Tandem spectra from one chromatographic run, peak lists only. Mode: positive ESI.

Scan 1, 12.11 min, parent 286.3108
strong (>30%): 135.0808 286.3097
medium (5-30%): 178.0408 198.1357 203.1450 220.9389 240.1458 261.0831 268.3033 284.2924

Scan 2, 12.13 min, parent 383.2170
strong (>30%): 116.0525 172.1151 383.2154
medium (5-30%): 156.1347 172.1413 173.1178 174.1122 205.9514 229.9765 351.0229

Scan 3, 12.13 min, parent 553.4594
strong (>30%): 553.4572
medium (5-30%): 233.0319 252.2578 330.9053 347.9981 349.8606 359.0326 393.1970 420.1837 551.4518

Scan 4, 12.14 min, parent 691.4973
strong (>30%): 184.0730 689.5529 691.4944
medium (5-30%): 172.1128 231.0069 233.2324 253.1753 383.2106 393.0667 507.8712

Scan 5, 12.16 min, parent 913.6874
strong (>30%): 172.1140 383.2153
medium (5-30%): 116.0527 384.2185 385.2135 554.2477 554.4654
weak (<5%): 173.1163 255.9346 553.4666

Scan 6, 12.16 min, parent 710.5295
strong (>30%): 172.1150 383.2153
medium (5-30%): 116.0515 173.1185 384.2164 385.2072
weak (<5%): 159.1205 174.1139 336.9349 394.0498

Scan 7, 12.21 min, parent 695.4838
strong (>30%): 172.1151 335.2528 383.2164
medium (5-30%): 116.0517 262.1003 336.2557 381.2763 384.2193 385.2010 402.8891

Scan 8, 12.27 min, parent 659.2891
strong (>30%): 659.2881
medium (5-30%): 173.0730 335.2508 335.6722 381.0626 391.1606 408.8791 522.7842 557.1566 616.1788

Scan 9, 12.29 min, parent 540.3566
strong (>30%): 133.1008 268.0948 284.2998 311.2990 363.9441 398.2726 472.8977 530.2506 538.5409 540.3563

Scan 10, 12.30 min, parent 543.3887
strong (>30%): 543.3896
medium (5-30%): 200.9526 257.2704 523.2895 540.3580 540.5411 540.8523 541.3519 541.4523 541.8565

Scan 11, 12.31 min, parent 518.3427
strong (>30%): 515.3931 518.3388
medium (5-30%): 135.0202 175.0739 273.2550 279.2120 385.7780 474.3011 506.2403 516.3926

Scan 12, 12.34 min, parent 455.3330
strong (>30%): 455.3350
medium (5-30%): 132.0558 140.1533 185.1339 217.1234 329.1324 438.3419 452.4190 452.5121 453.4267

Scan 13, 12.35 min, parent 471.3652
strong (>30%): 471.3615
medium (5-30%): 116.0498 158.9650 172.1150 186.0747 247.2352 283.2637 437.7713 468.5453 469.3307

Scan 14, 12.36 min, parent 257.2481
strong (>30%): 257.2469
medium (5-30%): 96.0872 101.0582 103.0687 117.0913 145.1256 149.1391 205.1753 215.1929 243.9263

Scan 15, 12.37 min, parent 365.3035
strong (>30%): 365.3019
medium (5-30%): 147.1144 184.9850 212.1697 226.9595 264.2634 265.2965 324.2347 326.3058 349.2245

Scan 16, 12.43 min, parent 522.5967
strong (>30%): 522.5954
medium (5-30%): 270.3118
weak (<5%): 136.1094 189.0457 212.1640 271.3158 298.9396 301.2011 428.0573 452.3102

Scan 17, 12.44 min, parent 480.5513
strong (>30%): 439.1321 480.5485
medium (5-30%): 116.0525 157.1112 172.1122 242.2787 428.8194 441.1277 442.1439 478.4345

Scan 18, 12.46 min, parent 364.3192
strong (>30%): 364.3178
medium (5-30%): 136.9349 173.1098 184.0741 226.9535 260.2351 325.2068 360.2407 362.2359 362.3137

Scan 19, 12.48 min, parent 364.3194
strong (>30%): 364.3161
medium (5-30%): 130.1577 158.9726 178.9902 184.0768 226.9447 274.0683 297.8327 321.2509 336.9353

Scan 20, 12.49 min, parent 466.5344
strong (>30%): 466.5346
medium (5-30%): 184.0741 199.0558 201.0515 226.1137 244.9345 389.1589 399.2226 400.2213 464.4250

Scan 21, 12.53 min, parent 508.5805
strong (>30%): 508.5788
medium (5-30%): 173.1202 190.9687 218.9219 323.3217 328.3185 364.3202 425.2619 492.3351 506.4754

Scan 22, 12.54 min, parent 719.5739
strong (>30%): 184.0723
medium (5-30%): 93.0757 218.9513 242.9451 255.9316 371.8842 514.8832 577.5945 717.5238 717.5670

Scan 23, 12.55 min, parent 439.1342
strong (>30%): 172.1167 310.3097 439.1323
medium (5-30%): 135.1175 149.1353 175.1452 182.1137 311.3181 437.3257 437.3997

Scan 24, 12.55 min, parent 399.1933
strong (>30%): 172.1158
medium (5-30%): 116.0521 173.1181 399.1949
weak (<5%): 184.0707

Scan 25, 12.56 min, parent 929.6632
strong (>30%): 172.1156 399.1927 400.1966
medium (5-30%): 116.0523 173.1192 174.1125 401.1892 553.4559 554.4623
weak (<5%): 401.1298

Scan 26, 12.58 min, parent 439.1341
strong (>30%): 116.0530 172.1152 399.1940
medium (5-30%): 167.9899 173.1181 240.2757 310.3048 381.3040 400.1922 401.1918

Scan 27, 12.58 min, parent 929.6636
strong (>30%): 172.1154 399.1929 401.1893
medium (5-30%): 116.0519 173.1145 174.1139 400.1958 553.4505
weak (<5%): 402.1966 554.4650

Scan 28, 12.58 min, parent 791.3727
strong (>30%): 415.1673
medium (5-30%): 172.1149 416.1701 417.1616
weak (<5%): 116.0519 418.1638

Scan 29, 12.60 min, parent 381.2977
strong (>30%): 172.1151 381.2963
medium (5-30%): 125.0013 173.1213 174.1072 175.1478 177.1658 218.1042 246.1634 379.2858

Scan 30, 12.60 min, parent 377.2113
strong (>30%): 172.1150
medium (5-30%): 116.0532 173.1178
weak (<5%): 118.0495 170.9980 219.0428 316.2293 341.3150 375.2425 375.2772

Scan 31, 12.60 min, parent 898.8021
strong (>30%): 522.5967 523.5975
medium (5-30%): 116.0518 123.1128 172.1143 270.9834 407.0788 472.9002 518.3169 524.6061

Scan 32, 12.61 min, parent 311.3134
strong (>30%): 275.2693 293.2831 311.3135
medium (5-30%): 109.1071 111.1182 136.1187 142.1254 219.2107 233.2176 309.1698

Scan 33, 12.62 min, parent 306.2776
strong (>30%): 306.2755
weak (<5%): 233.1870 247.2291 256.0940 262.1326 291.1118 297.2559 303.1211 303.2216 304.2378

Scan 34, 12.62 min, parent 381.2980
strong (>30%): 381.2979
medium (5-30%): 172.1136 173.1202 184.0767 224.1709 229.1987 251.1782 306.2928 336.1685 338.1967

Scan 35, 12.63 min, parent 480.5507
strong (>30%): 439.1294 440.1305 441.1328 480.5486
medium (5-30%): 116.0523 285.0303 442.1324 443.1291 446.7909 478.4386

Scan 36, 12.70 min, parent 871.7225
strong (>30%): 447.3537 448.3589 480.5481
medium (5-30%): 226.9536 416.1905 446.3450 481.5547 482.5616 495.5684 835.6537

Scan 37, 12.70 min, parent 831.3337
strong (>30%): 439.1302 440.1358 441.1322
medium (5-30%): 116.0518 172.1134 184.0750 397.0860 415.1855 447.3565 652.6113

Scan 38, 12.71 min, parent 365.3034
strong (>30%): 365.3023
weak (<5%): 136.0769 145.0970 147.1152 161.1228 184.0770 213.1642 249.2580 250.8819 284.0215

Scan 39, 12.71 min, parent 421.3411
strong (>30%): 421.3403
medium (5-30%): 254.2459 400.0991 419.1725
weak (<5%): 112.0361 255.2489 310.3082 382.0756 384.0809 400.0849

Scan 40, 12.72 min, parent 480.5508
strong (>30%): 480.5466
medium (5-30%): 132.0880 172.1156 242.2881 258.2740 381.3271 439.1306 440.1284 477.8969 478.4437

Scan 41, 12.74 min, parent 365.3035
strong (>30%): 365.3040
medium (5-30%): 109.1008 135.1128 174.1115 245.2149 252.8717 283.1366 363.1627 363.1968 363.2865

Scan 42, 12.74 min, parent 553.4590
strong (>30%): 553.4575
medium (5-30%): 164.1557 167.9899 195.1859 224.9732 295.0880 488.0964 535.4330 550.5461 551.6288

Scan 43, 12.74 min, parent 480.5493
strong (>30%): 480.5491
medium (5-30%): 175.1266 182.1915 242.2911 256.2936 439.1301 441.1284 477.3240 478.3358 478.4474

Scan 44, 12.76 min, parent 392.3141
strong (>30%): 392.3119
medium (5-30%): 129.0701 135.0041 156.9391 172.1167 173.0129 187.0126 226.9446 340.2641 353.3314

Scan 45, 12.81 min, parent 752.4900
strong (>30%): 752.4894
medium (5-30%): 164.0089 184.0715 216.9476 217.1030 294.9512 441.3014 589.5656 710.5145 750.6912

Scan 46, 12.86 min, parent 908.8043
strong (>30%): 378.3329 553.4573 554.4604
medium (5-30%): 379.3374
weak (<5%): 260.9516 301.2048 378.1665 467.5470 573.8846 844.4394

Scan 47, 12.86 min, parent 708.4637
strong (>30%): 356.3509 708.4619
medium (5-30%): 184.0717 350.3052 352.8941 353.3017 357.3572 378.3391 379.3373 704.5702

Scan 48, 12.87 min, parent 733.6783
strong (>30%): 378.3339 379.3355
medium (5-30%): 184.0744
weak (<5%): 380.3394 590.5597 730.4752 730.9767 731.4857

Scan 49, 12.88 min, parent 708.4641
strong (>30%): 184.0740 708.4619
medium (5-30%): 356.3510 378.3354 379.3313 439.8814 643.9980 705.5867 705.7934 706.5757

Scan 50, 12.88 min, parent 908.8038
strong (>30%): 378.3324 553.4562 554.4644
medium (5-30%): 284.9211 379.3396 380.2977 380.3490 430.9144 652.5972 904.0936

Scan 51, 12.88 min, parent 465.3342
strong (>30%): 465.3339
medium (5-30%): 135.1106 315.0095 379.2936 462.4066 462.4402 462.5172 463.3159 463.3408 463.4069

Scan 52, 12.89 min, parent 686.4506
strong (>30%): 686.4463
medium (5-30%): 217.1032 332.1379 362.9278 378.3282 447.0984 658.3620 683.9492 683.9908 684.4270

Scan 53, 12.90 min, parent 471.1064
strong (>30%): 172.1157 471.1037
medium (5-30%): 116.0534 128.1426 288.0349 336.9171 468.3534 468.4580
weak (<5%): 173.1206 294.2169

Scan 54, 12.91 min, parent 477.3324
strong (>30%): 474.1040 475.3182 475.3949 477.3290
medium (5-30%): 173.1413 196.2021 249.0695 270.9815 474.4167 475.1179

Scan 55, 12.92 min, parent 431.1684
strong (>30%): 227.0770 431.1652
medium (5-30%): 116.0528 172.1154 228.0782 229.0719 245.0862
weak (<5%): 204.0837 246.0898

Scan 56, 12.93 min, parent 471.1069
strong (>30%): 116.0530 431.1636 471.1048
medium (5-30%): 172.1140 204.0793 227.0797 309.2640 432.1620 433.1609 468.4551

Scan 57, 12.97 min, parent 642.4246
strong (>30%): 642.4285
medium (5-30%): 172.1167
weak (<5%): 149.0055 284.2658 301.2007 310.3079 440.7918 634.7619 634.9324 639.5788

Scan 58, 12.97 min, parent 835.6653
strong (>30%): 227.0792 431.1688
medium (5-30%): 172.1166 184.0747 432.1718 652.5994 653.6014 835.6750
weak (<5%): 146.9786 245.0898

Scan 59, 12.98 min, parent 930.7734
strong (>30%): 522.6007 523.6047
medium (5-30%): 172.1183 173.1194 226.9536 409.1806 517.0701 521.6166 524.6077 542.4992

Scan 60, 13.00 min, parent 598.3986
strong (>30%): 598.3953
weak (<5%): 137.9826 181.2285 286.1686 328.9356 434.3680 530.5123 596.3229 596.4094 596.5255

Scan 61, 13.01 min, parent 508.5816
strong (>30%): 506.2264 508.5794
medium (5-30%): 172.1176 173.1177 176.0021 302.1487 334.1147 377.0779 464.3120 506.4701

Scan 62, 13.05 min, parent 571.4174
strong (>30%): 571.4196
medium (5-30%): 93.0776 150.1281 267.2029 294.3363 352.8677 427.9750 527.4163 568.4800 569.4542

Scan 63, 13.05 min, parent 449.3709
strong (>30%): 167.9929 449.3706
medium (5-30%): 107.9667 109.0114 111.1181 168.9954 263.2344 273.1432 447.3260 447.3571

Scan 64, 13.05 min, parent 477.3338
strong (>30%): 475.3228 477.3327
medium (5-30%): 167.0728 173.0862 243.0724 270.9734 434.2725 474.3996 475.0897 475.3785

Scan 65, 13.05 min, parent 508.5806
strong (>30%): 172.1151 173.1172 508.5778
medium (5-30%): 116.0533 174.1133 175.1131 312.2989 505.4507 506.0808 506.2244

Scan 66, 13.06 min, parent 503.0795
strong (>30%): 116.0529 172.1153
medium (5-30%): 173.1179 174.1101 503.0746
weak (<5%): 117.0537 461.3295

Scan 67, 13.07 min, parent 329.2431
strong (>30%): 329.2419
medium (5-30%): 97.0632 109.1029 188.9609 268.2759 286.2755 289.2235 304.1337 327.2256 327.3529

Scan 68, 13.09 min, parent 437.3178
strong (>30%): 437.3177
medium (5-30%): 133.1009 157.0988 182.1137 183.1222 193.1062 220.0808 248.1121 310.3089 434.3806

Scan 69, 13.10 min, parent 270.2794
strong (>30%): 270.2785
medium (5-30%): 135.0011 135.1198 136.0096 138.1369 144.1349 151.9360 229.0121 267.2582 268.1309

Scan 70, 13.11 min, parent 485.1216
strong (>30%): 485.1194
medium (5-30%): 116.0519 150.1274 158.9626 172.1180 186.1295 464.5093 482.5317 483.3628 483.5305

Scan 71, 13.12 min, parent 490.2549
strong (>30%): 150.1275 488.1248 490.2510
medium (5-30%): 151.1302 170.9954 174.1115 447.3086 487.1220 487.2790 488.4235

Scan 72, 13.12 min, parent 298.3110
strong (>30%): 298.3116
medium (5-30%): 135.1198 158.9676 184.8835 196.2160 212.8632 231.1251 240.1584 252.8717 281.1209

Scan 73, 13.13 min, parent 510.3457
strong (>30%): 508.5817 510.3438
medium (5-30%): 508.4857 508.5234
weak (<5%): 205.1583 244.0756 286.3099 356.3116 508.3561 508.7690

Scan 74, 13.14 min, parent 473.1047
strong (>30%): 172.1139 471.1040 471.2448 473.1017
medium (5-30%): 116.0507 268.0265 270.9738 288.0333 471.3280 471.3691

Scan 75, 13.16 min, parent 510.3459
strong (>30%): 508.5783 510.3409
medium (5-30%): 100.0743 150.1269 471.1116 471.3644 473.3336 507.4840 508.3880 508.4845

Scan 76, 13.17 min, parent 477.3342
strong (>30%): 477.3325
medium (5-30%): 210.1021 256.2915 268.0257 275.0420 401.1017 437.3427 475.1003 475.3237 475.4087

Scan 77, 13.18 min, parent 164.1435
strong (>30%): 135.1043 164.1424
medium (5-30%): 134.0971 149.1177
weak (<5%): 108.0805 120.0789 136.1039 136.1234 147.0935 162.1087

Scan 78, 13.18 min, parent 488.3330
strong (>30%): 488.3313
medium (5-30%): 172.1111 200.9471 201.1645 216.9256 294.9343 420.8863 486.2385 486.2736 486.4018

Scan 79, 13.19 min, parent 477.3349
strong (>30%): 475.3279 477.3330
medium (5-30%): 107.0526 172.1131 211.1030 268.0355 313.2212 474.1069 475.0943 475.4012

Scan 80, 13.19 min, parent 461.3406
strong (>30%): 459.3184 461.3383
medium (5-30%): 95.0833 98.0047 165.0954 167.9977 200.9528 223.1401 259.0550 419.2967

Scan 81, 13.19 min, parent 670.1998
strong (>30%): 150.1241 466.1110 468.1062 670.2050
medium (5-30%): 172.1135 284.2630 467.1126 625.5209 667.4184 667.6031

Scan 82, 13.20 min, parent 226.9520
strong (>30%): 90.9757 109.1050 111.1182 116.9687 128.1427 142.9332 158.9627 184.2095 184.9853 211.1248

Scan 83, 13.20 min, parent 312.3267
strong (>30%): 312.3256
medium (5-30%): 107.9647 131.0699 175.9653 205.1842 235.2340 243.9390 310.1243
weak (<5%): 158.9603 244.9441

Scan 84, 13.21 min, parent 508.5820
strong (>30%): 508.5795
medium (5-30%): 202.9921 256.2121 271.3112 285.3379 338.3434 429.3351 471.3632 506.3651 506.4651

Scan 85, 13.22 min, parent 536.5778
strong (>30%): 536.5765
medium (5-30%): 172.1155 204.0888 284.2984 298.9743 493.3261 495.3563 497.3756 534.4501 534.5029

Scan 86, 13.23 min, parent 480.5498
strong (>30%): 480.5484
medium (5-30%): 296.0703 413.2626 441.1337 441.3001 442.3184 459.3385 477.4247 478.3358 478.4423

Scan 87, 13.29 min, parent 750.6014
strong (>30%): 413.2661 414.2690
medium (5-30%): 301.1432
weak (<5%): 184.0750 189.0195 244.9846 302.1432

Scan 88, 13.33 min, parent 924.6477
strong (>30%): 471.2456 475.3870 476.3894
medium (5-30%): 232.9017 386.8894 413.2659 472.2421 473.2498 479.3506 583.8732

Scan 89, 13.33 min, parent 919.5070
strong (>30%): 471.2460 472.2459 475.3843
medium (5-30%): 226.9584 294.9310 315.0061 378.9270 473.2429 476.3907 850.7088

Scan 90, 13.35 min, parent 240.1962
strong (>30%): 240.1957
medium (5-30%): 125.0928 128.1066 139.1070 152.1127 172.1189 173.0811 181.1541 214.7694 226.1180

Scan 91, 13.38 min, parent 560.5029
strong (>30%): 558.5573 560.5017
medium (5-30%): 135.0013 282.2789 302.2419 310.3112 336.9299 412.1047 413.1211 558.4854

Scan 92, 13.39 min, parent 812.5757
strong (>30%): 150.1275
medium (5-30%): 151.1311 184.0737
weak (<5%): 135.1039

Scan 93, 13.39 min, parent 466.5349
strong (>30%): 466.5339
medium (5-30%): 464.3517 464.4249
weak (<5%): 135.0052 214.1585 265.9748 328.9358 428.2695 463.4422 464.2394

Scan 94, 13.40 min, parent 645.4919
strong (>30%): 645.4902
medium (5-30%): 150.1257 173.0749 226.9516 624.2602 642.5944 643.4323
weak (<5%): 136.1072 177.1526 606.4877

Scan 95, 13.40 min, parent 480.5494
strong (>30%): 478.4371 480.5498
medium (5-30%): 216.9255 369.1494 413.2941 420.2987 441.3145 457.3207 461.3709 478.3415

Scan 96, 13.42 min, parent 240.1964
strong (>30%): 240.1960
medium (5-30%): 97.1005 111.0846 121.1005 152.1078 166.1250 181.1590 182.1621 198.1135 223.1234

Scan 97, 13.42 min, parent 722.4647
strong (>30%): 685.4346 722.4618
medium (5-30%): 150.1260 507.3264 533.3470 686.4398
weak (<5%): 135.0019 184.0720 508.3355 663.4479

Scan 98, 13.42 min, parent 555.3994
strong (>30%): 555.4006
medium (5-30%): 128.1088 150.1255 226.9547 244.0789 383.2884 428.0411 552.4507 553.2827 553.5471

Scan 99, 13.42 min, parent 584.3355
strong (>30%): 584.3329
medium (5-30%): 156.1393 172.1159 268.0815 282.2794 395.2187 455.1877 541.4412 582.4039 582.5024

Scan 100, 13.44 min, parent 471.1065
strong (>30%): 172.1145 471.1047
medium (5-30%): 116.0531 119.0897 427.3000 468.4640 468.5418 469.3147 469.3798 469.4544

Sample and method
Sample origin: Actinomyces naeslundii
MS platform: maXis
Preparation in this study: Biofilm cultures extracted with ethyl acetate, then acetonitrile/methanol; UHPLC Kinetex C18 column, Bruker maXis qTOF, ESI positive mode, m/z 100-2000, data-dependent MS/MS.
This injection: time: 72 h; medium: SHI medium; material: bacterial culture extract
Dataset: Actinomyces naeslundi oral isolate
